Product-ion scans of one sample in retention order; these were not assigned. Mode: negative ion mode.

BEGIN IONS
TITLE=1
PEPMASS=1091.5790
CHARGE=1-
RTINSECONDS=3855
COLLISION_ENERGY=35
575.368 13
576.317 10
629.577 4
644.411 4
686.542 5
687.536 5
796.537 7
814.529 70
815.586 100
849.480 6
850.610 17
870.634 5
917.920 6
933.625 4
945.739 6
961.867 3
987.662 5
1001.450 4
1029.465 11
1030.599 26
1073.505 17
1074.606 40
END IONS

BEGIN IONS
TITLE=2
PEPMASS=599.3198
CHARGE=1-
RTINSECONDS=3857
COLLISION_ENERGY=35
223.049 5
241.019 79
315.128 79
419.403 100
437.466 6
443.925 2
466.875 2
503.113 4
511.508 5
537.264 4
538.473 3
553.195 5
554.937 2
562.994 4
581.412 8
END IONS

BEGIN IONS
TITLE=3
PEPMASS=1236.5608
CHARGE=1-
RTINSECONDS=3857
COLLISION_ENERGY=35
569.222 5
613.273 31
731.659 3
885.403 6
929.553 100
1023.630 5
1191.668 3
1192.724 13
1218.655 3
END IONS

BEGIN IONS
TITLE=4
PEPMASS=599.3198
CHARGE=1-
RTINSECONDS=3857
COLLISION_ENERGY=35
241.055 39
283.310 100
315.081 39
316.030 5
419.256 51
420.411 7
563.887 2
581.578 4
END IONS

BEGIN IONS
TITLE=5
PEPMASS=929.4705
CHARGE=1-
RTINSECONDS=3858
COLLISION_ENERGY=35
306.242 100
442.226 2
488.400 3
556.668 4
563.446 3
622.579 14
715.988 4
736.770 3
766.703 4
774.795 5
882.811 4
885.771 6
910.560 9
911.405 4
END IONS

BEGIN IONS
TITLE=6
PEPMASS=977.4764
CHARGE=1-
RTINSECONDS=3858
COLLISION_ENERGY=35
358.443 4
469.125 2
487.404 7
675.470 9
710.221 2
733.395 11
804.473 10
848.501 100
933.231 9
933.938 6
959.502 21
END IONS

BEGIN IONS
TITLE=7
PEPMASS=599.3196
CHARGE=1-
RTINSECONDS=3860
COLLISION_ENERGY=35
223.040 5
241.074 60
297.061 2
315.102 86
333.269 3
419.385 100
437.470 3
482.062 3
511.276 2
525.575 3
537.543 7
539.666 2
553.349 6
563.200 5
568.671 3
581.391 9
582.227 3
END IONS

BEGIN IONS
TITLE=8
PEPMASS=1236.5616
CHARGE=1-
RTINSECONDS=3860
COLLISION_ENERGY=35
519.280 2
569.367 3
613.365 22
928.923 5
929.550 100
1144.449 4
1192.545 21
1200.574 3
1213.945 7
END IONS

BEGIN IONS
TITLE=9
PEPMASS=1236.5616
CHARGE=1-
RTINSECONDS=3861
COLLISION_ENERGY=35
569.420 5
613.181 40
614.264 4
929.357 100
930.482 52
993.503 2
1076.239 4
1192.863 11
1193.672 9
1218.498 10
END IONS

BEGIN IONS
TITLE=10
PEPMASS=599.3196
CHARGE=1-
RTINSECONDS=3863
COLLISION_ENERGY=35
223.229 9
241.070 90
259.098 3
315.103 100
357.311 3
419.299 98
437.429 3
478.377 3
483.373 2
519.089 5
537.177 2
538.488 3
553.169 3
554.672 4
563.135 5
568.199 2
581.145 13
581.766 5
END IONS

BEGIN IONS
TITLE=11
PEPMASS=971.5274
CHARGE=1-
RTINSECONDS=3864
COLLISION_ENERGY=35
492.512 3
579.642 3
613.572 7
614.579 3
619.554 4
623.446 28
637.375 2
669.518 8
710.457 9
748.657 3
750.666 4
751.697 2
768.576 14
796.480 14
822.438 11
840.478 100
855.619 3
899.716 2
END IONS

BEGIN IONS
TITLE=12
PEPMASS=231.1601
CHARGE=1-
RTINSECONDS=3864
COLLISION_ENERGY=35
84.971 49
124.918 3
127.087 74
151.027 13
153.002 6
172.854 3
187.212 10
193.045 3
195.113 7
202.891 4
204.868 2
208.189 5
210.931 2
213.120 100
END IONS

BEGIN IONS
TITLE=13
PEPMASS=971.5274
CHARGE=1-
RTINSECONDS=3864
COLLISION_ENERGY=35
471.467 4
613.601 8
614.573 8
623.440 24
624.440 17
628.372 4
669.451 4
670.522 4
748.371 4
768.554 12
769.563 11
796.560 9
797.678 9
799.167 5
822.483 5
823.405 11
824.885 4
840.474 60
841.466 100
842.294 4
939.896 7
941.906 3
END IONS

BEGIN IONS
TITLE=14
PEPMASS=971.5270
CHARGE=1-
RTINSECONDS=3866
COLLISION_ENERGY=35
471.467 5
538.400 3
613.448 6
614.502 5
623.546 28
637.540 4
669.385 12
710.465 6
741.572 3
768.548 12
780.768 2
796.506 18
822.498 14
840.498 100
841.269 5
899.554 2
927.583 4
END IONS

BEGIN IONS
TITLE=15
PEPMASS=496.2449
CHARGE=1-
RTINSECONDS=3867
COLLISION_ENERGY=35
164.083 6
216.189 2
232.177 2
235.283 4
242.224 19
276.206 100
277.344 11
311.249 5
321.303 8
365.121 3
407.398 2
424.342 2
452.243 6
458.322 3
460.277 6
478.418 3
END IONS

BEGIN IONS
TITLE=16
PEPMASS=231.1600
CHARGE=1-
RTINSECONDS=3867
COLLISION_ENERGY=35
84.876 38
110.051 3
127.091 56
151.021 5
152.929 4
158.884 3
171.052 6
186.172 3
187.072 10
195.028 5
203.188 4
213.204 100
215.105 3
END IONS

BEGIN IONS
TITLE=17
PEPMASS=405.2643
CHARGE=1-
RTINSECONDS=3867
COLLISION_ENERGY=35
195.233 3
219.178 4
231.246 4
233.208 7
241.164 5
251.293 20
271.124 5
287.168 6
289.306 43
309.364 5
315.307 4
323.383 4
325.320 17
341.343 20
343.390 100
345.400 4
359.348 12
361.358 98
362.405 6
369.226 39
370.229 3
387.373 17
END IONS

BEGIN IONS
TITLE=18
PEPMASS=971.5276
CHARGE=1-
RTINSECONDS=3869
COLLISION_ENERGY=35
471.319 2
538.719 5
613.591 6
623.433 23
669.566 9
710.440 7
741.374 4
748.441 2
750.607 5
768.610 10
796.691 14
822.497 12
840.434 100
841.355 2
END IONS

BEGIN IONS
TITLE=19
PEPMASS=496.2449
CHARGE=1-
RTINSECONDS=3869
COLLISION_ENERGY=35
164.128 2
235.144 3
242.162 10
276.120 100
277.191 7
311.224 5
321.199 5
331.255 3
365.166 4
424.332 4
452.440 5
458.190 3
460.063 6
END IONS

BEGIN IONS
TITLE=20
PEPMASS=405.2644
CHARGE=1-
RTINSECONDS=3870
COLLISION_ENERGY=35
195.139 4
231.220 3
233.247 6
241.291 3
249.314 3
251.281 12
271.240 7
287.286 7
289.320 39
305.346 3
325.359 13
333.181 2
341.344 10
343.384 90
344.400 2
345.231 2
359.269 5
361.334 100
362.414 4
367.273 3
369.261 28
387.160 10
END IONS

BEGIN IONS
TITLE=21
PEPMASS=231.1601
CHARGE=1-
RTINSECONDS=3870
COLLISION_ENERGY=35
84.941 60
119.012 3
126.958 87
129.028 4
141.153 4
147.013 3
151.061 9
153.037 5
156.902 3
169.105 4
186.862 17
194.891 26
202.942 4
213.143 100
215.161 9
END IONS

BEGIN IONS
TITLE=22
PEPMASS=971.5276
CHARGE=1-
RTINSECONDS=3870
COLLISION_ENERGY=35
471.502 6
570.195 5
623.483 22
624.476 13
669.460 12
670.429 5
768.631 15
769.658 12
796.878 12
797.612 23
822.402 10
823.404 4
830.548 5
840.460 71
841.504 100
903.070 5
918.098 6
925.162 5
930.965 5
934.103 4
939.905 25
942.140 6
END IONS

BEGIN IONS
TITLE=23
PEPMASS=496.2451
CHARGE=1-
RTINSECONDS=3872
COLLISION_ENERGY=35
216.078 2
232.183 4
235.194 3
242.028 6
276.116 100
277.198 13
311.213 4
321.352 8
424.450 2
452.203 4
460.139 7
END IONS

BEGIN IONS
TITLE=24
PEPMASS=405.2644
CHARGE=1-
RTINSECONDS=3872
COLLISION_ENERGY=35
195.053 5
219.152 5
231.294 3
233.192 7
241.201 4
251.260 17
271.292 8
287.213 4
289.326 44
315.327 4
325.283 9
341.334 17
343.325 93
351.342 4
359.343 13
361.351 100
362.361 5
368.682 5
369.297 35
370.164 4
385.349 3
387.369 20
END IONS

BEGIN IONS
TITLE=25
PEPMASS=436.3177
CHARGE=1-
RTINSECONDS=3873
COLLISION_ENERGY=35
154.034 26
263.305 2
280.351 2
299.270 30
374.385 100
392.412 15
393.465 4
400.239 17
401.227 4
418.242 5
419.370 3
END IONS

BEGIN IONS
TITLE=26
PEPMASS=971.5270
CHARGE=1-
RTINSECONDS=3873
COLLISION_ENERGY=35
492.531 6
539.228 5
570.484 7
613.524 11
614.472 14
623.670 17
624.611 5
670.410 6
751.493 7
768.552 14
769.547 11
780.118 6
796.701 17
797.443 12
822.427 8
823.533 7
840.499 65
841.490 100
918.156 5
940.006 17
950.847 5
956.060 7
END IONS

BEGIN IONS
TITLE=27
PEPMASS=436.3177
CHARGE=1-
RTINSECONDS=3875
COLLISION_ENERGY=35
154.041 28
299.306 51
338.306 7
374.419 100
375.456 5
390.313 2
392.424 29
398.225 2
400.162 18
401.041 3
418.331 12
END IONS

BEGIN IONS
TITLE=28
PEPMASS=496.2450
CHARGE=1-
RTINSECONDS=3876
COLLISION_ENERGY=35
202.147 3
232.121 7
235.178 8
236.011 3
242.174 4
243.299 2
276.109 100
277.149 43
278.157 3
321.281 5
322.305 6
365.070 4
425.472 3
451.109 3
452.505 4
461.182 5
462.251 8
478.337 2
479.178 2
END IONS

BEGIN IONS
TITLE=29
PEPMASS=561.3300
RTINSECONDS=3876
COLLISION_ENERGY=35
164.114 13
201.107 100
224.065 20
228.118 49
235.180 34
259.260 14
265.207 13
277.193 34
296.222 29
332.969 16
376.429 59
431.053 13
490.230 14
509.397 31
515.244 23
517.173 49
517.980 29
524.619 20
526.050 22
531.246 20
542.822 17
543.499 13
END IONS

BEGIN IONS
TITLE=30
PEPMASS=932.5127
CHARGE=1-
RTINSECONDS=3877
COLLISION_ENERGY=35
326.245 3
361.173 6
375.327 3
544.287 6
556.583 5
574.389 23
575.471 5
621.479 3
637.479 6
653.308 5
655.639 6
669.353 13
671.569 11
681.622 10
757.518 31
801.521 100
802.414 7
803.115 4
886.529 4
888.693 8
903.941 3
914.356 8
END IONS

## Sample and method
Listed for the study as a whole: food metagenome, blank sample
Instrument: LTQ-FT (Thermo Fisher Scientific)
Sample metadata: food: Cheese (Parmesan); organism: food metagenome
Title: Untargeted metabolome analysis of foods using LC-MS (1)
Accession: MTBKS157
